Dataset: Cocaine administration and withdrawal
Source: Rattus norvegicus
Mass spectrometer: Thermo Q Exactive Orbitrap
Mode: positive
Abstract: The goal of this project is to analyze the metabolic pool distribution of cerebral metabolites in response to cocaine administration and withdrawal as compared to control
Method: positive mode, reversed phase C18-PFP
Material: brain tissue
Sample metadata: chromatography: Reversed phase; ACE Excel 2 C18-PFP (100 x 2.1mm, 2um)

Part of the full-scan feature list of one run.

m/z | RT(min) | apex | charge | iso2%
878.7 | 4.33 | 4.6e4 | - | -
870.6 | 4.33 | 4.1e4 | - | -
963.5 | 4.33 | 3.9e4 | - | -
555.7 | 4.33 | 3.5e4 | - | -
445.2 | 4.33 | 2.7e4 | - | -
204.8 | 4.34 | 1.1e5 | - | -
568.8 | 4.34 | 8.1e4 | - | -
858.4 | 4.34 | 8.1e4 | - | -
556.0 | 4.34 | 7.0e4 | - | -
561.4 | 4.34 | 5.2e4 | - | -
549.8 | 4.34 | 4.3e4 | - | -
562.2 | 4.34 | 3.6e4 | - | -
842.2 | 4.34 | 3.2e4 | - | -
570.3 | 4.35 | 5.6e4 | 1 | -
946.2 | 4.35 | 4.7e4 | 1 | -
117.2 | 4.35 | 4.1e4 | - | -
268.7 | 4.35 | 3.8e4 | - | -
834.7 | 4.35 | 2.8e4 | - | -
995.7 | 4.35 | 5.9e4 | 1 | -
576.2 | 4.35 | 5.9e4 | - | -
583.5 | 4.35 | 5.7e4 | - | -
231.0 | 4.35 | 5.3e4 | - | -
564.9 | 4.35 | 4.2e4 | - | -
452.5 | 4.35 | 3.9e4 | - | -
242.0 | 4.36 | 9.8e4 | - | -
977.5 | 4.36 | 8.6e4 | - | -
987.8 | 4.36 | 7.4e4 | - | -
958.7 | 4.36 | 6.1e4 | - | -
857.8 | 4.36 | 5.9e4 | - | -
894.0 | 4.36 | 4.5e4 | - | -
577.1 | 4.36 | 3.8e4 | - | -
867.3 | 4.36 | 3.5e4 | 1 | -
596.4 | 4.37 | 1.0e5 | - | -
928.1 | 4.37 | 8.2e4 | - | -
926.8 | 4.37 | 8.1e4 | - | -
590.9 | 4.37 | 6.0e4 | - | -
797.1 | 4.37 | 5.9e4 | - | -
984.4 | 4.37 | 5.7e4 | - | -
994.7 | 4.37 | 5.5e4 | - | -
930.9 | 4.37 | 5.0e4 | - | -
585.1 | 4.37 | 4.9e4 | 1 | -
854.5 | 4.37 | 4.5e4 | - | -
860.4 | 4.37 | 4.4e4 | - | -
935.7 | 4.37 | 4.4e4 | 1 | -
783.3 | 4.37 | 4.1e4 | - | -
944.2 | 4.37 | 3.4e4 | - | -
453.4 | 4.37 | 2.8e4 | - | -
989.1 | 4.37 | 1.1e5 | 1 | -
991.1 | 4.37 | 7.1e4 | - | -
998.4 | 4.37 | 4.7e4 | 1 | -
591.8 | 4.37 | 4.6e4 | - | -
933.8 | 4.37 | 4.5e4 | 1 | -
579.5 | 4.37 | 4.4e4 | - | -
999.2 | 4.37 | 4.3e4 | - | -
932.6 | 4.37 | 3.7e4 | - | -
965.1 | 4.37 | 3.2e4 | - | -
916.1 | 4.38 | 6.8e4 | - | -
917.1 | 4.38 | 6.4e4 | 1 | -
991.6 | 4.38 | 6.3e4 | - | -
928.8 | 4.38 | 5.6e4 | - | -
792.9 | 4.38 | 4.8e4 | - | -
934.1 | 4.38 | 3.5e4 | - | -
194.1 | 4.38 | 3.4e4 | - | -
827.3 | 4.38 | 3.1e4 | - | -
937.9 | 4.38 | 3.0e4 | - | -
910.7 | 4.38 | 2.9e4 | - | -
941.7 | 4.38 | 2.8e4 | - | -
605.5 | 4.39 | 5.9e4 | 1 | -
914.1 | 4.39 | 3.5e4 | - | -
330.0 | 4.39 | 3.0e4 | - | -
759.4 | 4.39 | 2.9e4 | - | -
464.2 | 4.39 | 2.7e4 | - | -
839.5 | 4.40 | 6.1e4 | - | -
462.9 | 4.40 | 4.9e4 | - | -
985.6 | 4.40 | 3.7e4 | 1 | -
614.7 | 4.40 | 2.9e4 | - | -
594.0 | 4.40 | 2.9e4 | - | -
626.0 | 4.40 | 9.2e4 | - | -
829.6 | 4.40 | 4.8e4 | - | -
475.3 | 4.40 | 4.5e4 | - | -
619.9 | 4.40 | 4.3e4 | - | -
469.6 | 4.40 | 2.9e4 | - | -
268.8 | 4.40 | 2.8e4 | - | -
473.9 | 4.41 | 8.3e4 | - | -
175.0 | 4.41 | 4.7e4 | - | -
992.1 | 4.41 | 4.0e4 | - | -
627.4 | 4.41 | 3.6e4 | - | -
621.0 | 4.41 | 3.3e4 | - | -
485.0 | 4.42 | 7.7e4 | - | -
476.3 | 4.42 | 3.5e4 | - | -
472.1 | 4.42 | 3.1e4 | - | -
982.9 | 4.43 | 1.0e5 | - | -
978.4 | 4.43 | 6.3e4 | 1 | -
486.1 | 4.43 | 5.0e4 | - | -
218.1 | 4.43 | 4.6e4 | - | -
992.6 | 4.43 | 4.5e4 | 1 | -
824.7 | 4.43 | 4.1e4 | - | -
629.0 | 4.43 | 3.2e4 | - | -
985.1 | 4.43 | 3.2e4 | - | -
964.6 | 4.43 | 2.8e4 | - | -
983.6 | 4.43 | 7.6e4 | - | -
840.0 | 4.43 | 3.7e4 | - | -
990.1 | 4.43 | 3.2e4 | - | -
487.4 | 4.43 | 2.9e4 | 1 | -
643.8 | 4.43 | 2.9e4 | - | -
179.3 | 4.43 | 2.8e4 | - | -
496.0 | 4.44 | 8.5e4 | - | -
655.5 | 4.44 | 7.8e4 | - | -
497.3 | 4.44 | 5.7e4 | - | -
655.1 | 4.44 | 5.3e4 | - | -
482.9 | 4.44 | 3.1e4 | - | -
291.3 | 4.44 | 3.0e4 | - | -
638.2 | 4.44 | 2.8e4 | - | -
187.0 | 4.45 | 1.0e5 | - | -
204.2 | 4.45 | 8.1e4 | - | -
200.9 | 4.45 | 7.1e4 | - | -
946.1 | 4.45 | 6.3e4 | - | -
951.3 | 4.45 | 6.3e4 | 1 | -
995.1 | 4.45 | 5.2e4 | 1 | -
290.3 | 4.45 | 4.9e4 | - | -
967.9 | 4.45 | 4.8e4 | 1 | -
944.6 | 4.45 | 4.8e4 | - | -
938.3 | 4.45 | 4.7e4 | - | -
789.6 | 4.45 | 4.2e4 | - | -
777.4 | 4.45 | 4.0e4 | - | -
781.3 | 4.45 | 3.9e4 | - | -
843.2 | 4.45 | 3.8e4 | - | -
841.0 | 4.45 | 3.7e4 | - | -
943.7 | 4.45 | 3.7e4 | - | -
953.9 | 4.45 | 3.6e4 | - | -
289.4 | 4.45 | 3.3e4 | - | -
848.8 | 4.45 | 3.1e4 | - | -
891.8 | 4.45 | 3.1e4 | - | -
236.1 | 4.45 | 3.1e4 | - | -
889.6 | 4.45 | 2.7e4 | 1 | -
957.1 | 4.45 | 2.7e4 | - | -
770.3 | 4.45 | 1.0e5 | 1 | -
670.1 | 4.45 | 7.6e4 | - | -
933.2 | 4.45 | 6.2e4 | - | -
507.0 | 4.45 | 5.6e4 | - | -
928.2 | 4.45 | 5.3e4 | - | -
792.2 | 4.45 | 5.1e4 | 1 | -
783.8 | 4.45 | 4.9e4 | 1 | -
870.1 | 4.45 | 4.7e4 | - | -
489.9 | 4.45 | 4.6e4 | - | -
498.3 | 4.45 | 3.9e4 | - | -
508.3 | 4.45 | 3.8e4 | - | -
973.7 | 4.45 | 3.8e4 | - | -
884.3 | 4.45 | 3.7e4 | - | -
856.8 | 4.45 | 3.5e4 | - | -
905.2 | 4.45 | 3.3e4 | 1 | -
778.2 | 4.45 | 3.3e4 | - | -
958.9 | 4.45 | 3.1e4 | - | -
852.3 | 4.45 | 3.1e4 | - | -
658.8 | 4.45 | 2.8e4 | - | -
494.1 | 4.45 | 2.8e4 | 1 | -
669.6 | 4.45 | 2.8e4 | - | -
256.8 | 4.46 | 1.2e5 | - | -
798.5 | 4.46 | 1.0e5 | - | -
866.3 | 4.46 | 9.9e4 | 1 | -
819.7 | 4.46 | 6.2e4 | - | -
255.3 | 4.46 | 6.0e4 | - | -
886.8 | 4.46 | 5.8e4 | 1 | -
880.2 | 4.46 | 5.3e4 | 1 | -
791.0 | 4.46 | 4.8e4 | - | -
815.5 | 4.46 | 4.4e4 | - | -
878.3 | 4.46 | 4.4e4 | - | -
874.1 | 4.46 | 4.2e4 | - | -
877.5 | 4.46 | 3.9e4 | - | -
980.1 | 4.46 | 3.8e4 | - | -
464.3 | 4.46 | 3.5e4 | - | -
775.9 | 4.46 | 3.1e4 | - | -
901.9 | 4.46 | 3.0e4 | - | -
664.3 | 4.46 | 2.8e4 | - | -
900.3 | 4.46 | 2.8e4 | - | -
809.3 | 4.47 | 1.2e5 | - | -
247.2 | 4.47 | 9.7e4 | - | -
518.1 | 4.47 | 8.6e4 | 1 | -
684.5 | 4.47 | 7.9e4 | - | -
816.0 | 4.47 | 7.3e4 | - | -
810.7 | 4.47 | 7.1e4 | - | -
884.9 | 4.47 | 6.7e4 | 1 | -
818.7 | 4.47 | 5.9e4 | - | -
464.8 | 4.47 | 5.6e4 | - | -
513.6 | 4.47 | 5.3e4 | - | -
678.8 | 4.47 | 4.3e4 | - | -
822.4 | 4.47 | 4.1e4 | - | -
825.0 | 4.47 | 3.6e4 | 1 | -
466.8 | 4.47 | 3.5e4 | - | -
467.8 | 4.47 | 3.4e4 | - | -
830.9 | 4.47 | 3.1e4 | - | -
926.2 | 4.47 | 3.1e4 | 1 | -
863.2 | 4.47 | 3.0e4 | - | -
470.7 | 4.47 | 3.0e4 | - | -
868.6 | 4.47 | 2.8e4 | - | -
865.5 | 4.48 | 1.2e5 | 1 | 16
803.5 | 4.48 | 1.2e5 | 1 | -
816.5 | 4.48 | 7.6e4 | 1 | -
808.7 | 4.48 | 6.4e4 | - | -
449.1 | 4.48 | 6.3e4 | - | -
283.9 | 4.48 | 6.2e4 | - | -
812.7 | 4.48 | 5.6e4 | - | -
883.4 | 4.48 | 5.4e4 | 1 | -
258.0 | 4.48 | 5.0e4 | 1 | -
805.3 | 4.48 | 4.6e4 | 1 | -
254.6 | 4.48 | 4.5e4 | - | -
723.1 | 4.48 | 4.5e4 | 1 | -
818.2 | 4.48 | 4.4e4 | - | -
449.8 | 4.48 | 4.4e4 | - | -
885.6 | 4.48 | 4.3e4 | - | -
889.1 | 4.48 | 3.3e4 | - | -
821.2 | 4.48 | 3.1e4 | - | -
899.2 | 4.48 | 2.9e4 | - | -
894.6 | 4.48 | 2.9e4 | - | -
232.1 | 4.48 | 2.8e4 | - | -
529.2 | 4.48 | 1.0e5 | - | -
210.2 | 4.48 | 9.1e4 | - | -
699.4 | 4.48 | 7.8e4 | - | -
520.5 | 4.48 | 5.4e4 | - | -
931.7 | 4.48 | 5.0e4 | 1 | -
524.7 | 4.48 | 4.5e4 | - | -
516.4 | 4.48 | 3.9e4 | - | -
268.9 | 4.48 | 3.4e4 | - | -
702.5 | 4.48 | 3.3e4 | - | -
525.8 | 4.48 | 3.3e4 | - | -
450.6 | 4.48 | 3.2e4 | - | -
194.3 | 4.48 | 2.9e4 | - | -
432.9 | 4.48 | 2.8e4 | - | -
208.2 | 4.49 | 1.1e5 | - | -
528.7 | 4.49 | 5.2e4 | - | -
511.8 | 4.49 | 5.2e4 | - | -
231.2 | 4.49 | 4.8e4 | - | -
838.7 | 4.49 | 4.8e4 | - | -
531.6 | 4.49 | 3.7e4 | - | -
268.2 | 4.49 | 3.1e4 | - | -
522.9 | 4.49 | 2.8e4 | - | -
95.3 | 4.49 | 9.9e4 | - | -
539.9 | 4.49 | 7.6e4 | - | -
960.5 | 4.49 | 7.1e4 | - | -
389.4 | 4.49 | 3.2e4 | - | -
86.5 | 4.49 | 3.1e4 | - | -
714.0 | 4.50 | 7.2e4 | - | -
206.9 | 4.50 | 5.2e4 | - | -
728.6 | 4.50 | 3.7e4 | - | -
216.2 | 4.50 | 3.3e4 | - | -
538.1 | 4.50 | 3.2e4 | - | -
89.4 | 4.50 | 2.8e4 | - | -
551.0 | 4.51 | 7.8e4 | - | -
546.6 | 4.51 | 2.9e4 | - | -
542.5 | 4.51 | 2.8e4 | - | -
562.1 | 4.52 | 6.4e4 | - | -
547.5 | 4.52 | 2.7e4 | - | -
314.2 | 4.52 | 4.1e4 | - | -
557.7 | 4.52 | 3.8e4 | - | -
553.5 | 4.52 | 3.8e4 | - | -
743.5 | 4.52 | 3.6e4 | 1 | -
330.9 | 4.53 | 5.7e4 | 1 | -
261.1 | 4.53 | 4.0e4 | - | -
758.0 | 4.53 | 3.8e4 | - | -
564.4 | 4.53 | 3.2e4 | - | -
239.2 | 4.53 | 3.1e4 | - | -
255.9 | 4.54 | 1.1e5 | - | -
192.2 | 4.54 | 9.0e4 | - | -
572.9 | 4.54 | 5.2e4 | - | -
901.6 | 4.54 | 3.4e4 | - | -
895.8 | 4.55 | 7.1e4 | 1 | -
584.1 | 4.55 | 6.6e4 | 1 | -
897.5 | 4.55 | 5.3e4 | - | -
827.9 | 4.55 | 3.8e4 | - | -
840.6 | 4.55 | 3.4e4 | - | -
213.1 | 4.55 | 3.1e4 | - | -
571.4 | 4.55 | 3.0e4 | - | -
581.7 | 4.55 | 2.8e4 | - | -
895.1 | 4.55 | 1.0e5 | - | -
822.0 | 4.55 | 7.2e4 | - | -
902.6 | 4.55 | 5.8e4 | - | -
904.3 | 4.55 | 5.2e4 | - | -
908.6 | 4.55 | 4.7e4 | 1 | -
595.7 | 4.55 | 4.3e4 | - | -
911.9 | 4.55 | 3.8e4 | - | -
841.6 | 4.55 | 3.5e4 | 1 | -
586.5 | 4.55 | 3.2e4 | 1 | -
595.0 | 4.56 | 5.8e4 | - | -
827.3 | 4.56 | 4.9e4 | - | -
833.2 | 4.56 | 4.7e4 | 1 | -
898.1 | 4.56 | 3.8e4 | - | -
914.4 | 4.56 | 3.6e4 | 1 | -
904.9 | 4.56 | 3.6e4 | - | -
909.9 | 4.56 | 3.1e4 | - | -
840.0 | 4.56 | 3.1e4 | - | -
830.2 | 4.56 | 2.9e4 | - | -
822.3 | 4.57 | 5.9e4 | - | -
993.9 | 4.57 | 5.2e4 | - | -
607.4 | 4.57 | 4.5e4 | - | -
832.6 | 4.57 | 3.1e4 | - | -
936.5 | 4.57 | 2.7e4 | - | -
606.2 | 4.58 | 3.4e4 | - | -
316.3 | 4.59 | 3.8e4 | - | -
94.5 | 4.59 | 3.7e4 | - | -
317.3 | 4.59 | 3.4e4 | - | -
970.9 | 4.59 | 3.0e4 | - | -
223.1 | 4.60 | 7.8e4 | - | -
953.6 | 4.60 | 5.4e4 | - | -
639.2 | 4.60 | 3.2e4 | - | -
177.0 | 4.60 | 4.7e4 | - | -
222.6 | 4.60 | 4.5e4 | - | -
630.8 | 4.60 | 3.9e4 | - | -
506.4 | 4.60 | 3.6e4 | - | -
861.2 | 4.60 | 3.0e4 | - | -
518.9 | 4.61 | 4.1e4 | - | -
650.0 | 4.61 | 2.9e4 | - | -
530.9 | 4.63 | 3.5e4 | - | -
534.6 | 4.63 | 2.7e4 | - | -
928.2 | 4.63 | 2.8e4 | - | -
694.2 | 4.65 | 4.2e4 | - | -
542.1 | 4.65 | 3.3e4 | - | -
255.2 | 4.65 | 3.2e4 | - | -
322.2 | 4.65 | 2.8e4 | - | -
567.7 | 4.65 | 4.0e4 | - | -
576.6 | 4.65 | 3.3e4 | - | -
568.6 | 4.65 | 3.2e4 | - | -
998.1 | 4.66 | 8.4e4 | - | -
194.2 | 4.66 | 3.7e4 | - | -
905.7 | 4.66 | 3.0e4 | - | -
728.6 | 4.67 | 4.3e4 | - | -
585.4 | 4.67 | 4.1e4 | - | -
577.1 | 4.67 | 3.3e4 | - | -
804.9 | 4.68 | 3.6e4 | - | -
590.7 | 4.68 | 3.6e4 | - | -
591.7 | 4.68 | 3.4e4 | - | -
242.2 | 4.68 | 3.0e4 | - | -
596.7 | 4.68 | 2.8e4 | - | -
594.6 | 4.68 | 6.5e4 | - | -
589.4 | 4.68 | 4.1e4 | - | -
586.2 | 4.68 | 3.7e4 | - | -
583.9 | 4.68 | 3.3e4 | - | -
271.0 | 4.68 | 3.0e4 | - | -
255.4 | 4.69 | 7.8e4 | - | -
604.0 | 4.69 | 7.2e4 | 1 | -
599.6 | 4.69 | 5.9e4 | - | -
261.2 | 4.69 | 4.0e4 | - | -
601.4 | 4.69 | 3.7e4 | - | -
595.2 | 4.69 | 3.6e4 | - | -
513.3 | 4.69 | 2.8e4 | - | -
749.3 | 4.69 | 2.7e4 | - | -
621.7 | 4.70 | 7.0e4 | 1 | -
611.8 | 4.70 | 5.8e4 | - | -
602.9 | 4.70 | 4.7e4 | - | -
620.8 | 4.70 | 3.7e4 | - | -
514.1 | 4.70 | 3.1e4 | - | -
94.5 | 4.70 | 5.7e4 | - | -
612.4 | 4.70 | 4.7e4 | - | -
610.2 | 4.70 | 3.9e4 | - | -
543.8 | 4.72 | 6.2e4 | - | -
542.2 | 4.72 | 5.1e4 | - | -
629.5 | 4.72 | 4.6e4 | 1 | -
647.0 | 4.72 | 3.5e4 | 1 | -
640.2 | 4.72 | 3.0e4 | - | -
627.5 | 4.72 | 2.8e4 | - | -
379.2 | 4.73 | 4.8e4 | - | -
549.4 | 4.73 | 3.2e4 | - | -
805.6 | 4.73 | 2.8e4 | - | -
994.0 | 4.73 | 1.1e5 | - | -
981.6 | 4.73 | 7.4e4 | - | -
401.5 | 4.73 | 5.5e4 | 1 | -
655.9 | 4.73 | 5.4e4 | - | -
394.9 | 4.73 | 3.5e4 | - | -
395.8 | 4.74 | 7.0e4 | - | -
168.3 | 4.74 | 4.0e4 | - | -
564.2 | 4.74 | 3.6e4 | - | -
673.4 | 4.74 | 3.6e4 | - | -
164.4 | 4.75 | 5.6e4 | - | -
554.4 | 4.75 | 3.0e4 | - | -
939.4 | 4.76 | 9.7e4 | - | -
819.4 | 4.76 | 6.6e4 | - | -
970.9 | 4.76 | 5.3e4 | - | -
987.4 | 4.76 | 3.0e4 | - | -
244.2 | 4.76 | 7.5e4 | - | -
992.8 | 4.76 | 5.5e4 | - | -
228.2 | 4.76 | 5.3e4 | - | -
866.4 | 4.76 | 3.2e4 | - | -
910.0 | 4.76 | 3.1e4 | - | -
870.8 | 4.77 | 5.9e4 | - | -
940.7 | 4.77 | 4.3e4 | - | -
208.6 | 4.78 | 3.0e4 | - | -
791.8 | 4.78 | 3.0e4 | - | -
212.0 | 4.78 | 3.0e4 | - | -
205.1 | 4.78 | 5.3e4 | - | -
989.5 | 4.80 | 7.2e4 | - | -
868.6 | 4.80 | 5.7e4 | - | -
447.4 | 4.80 | 3.1e4 | - | -
936.8 | 4.81 | 1.1e5 | - | -
879.5 | 4.81 | 9.9e4 | - | -
946.3 | 4.81 | 9.4e4 | - | -
964.1 | 4.81 | 9.1e4 | 1 | -
931.3 | 4.81 | 8.5e4 | - | -
992.1 | 4.81 | 7.8e4 | - | -
997.3 | 4.81 | 5.1e4 | - | -
922.5 | 4.81 | 5.1e4 | - | -
910.1 | 4.81 | 1.1e5 | - | -
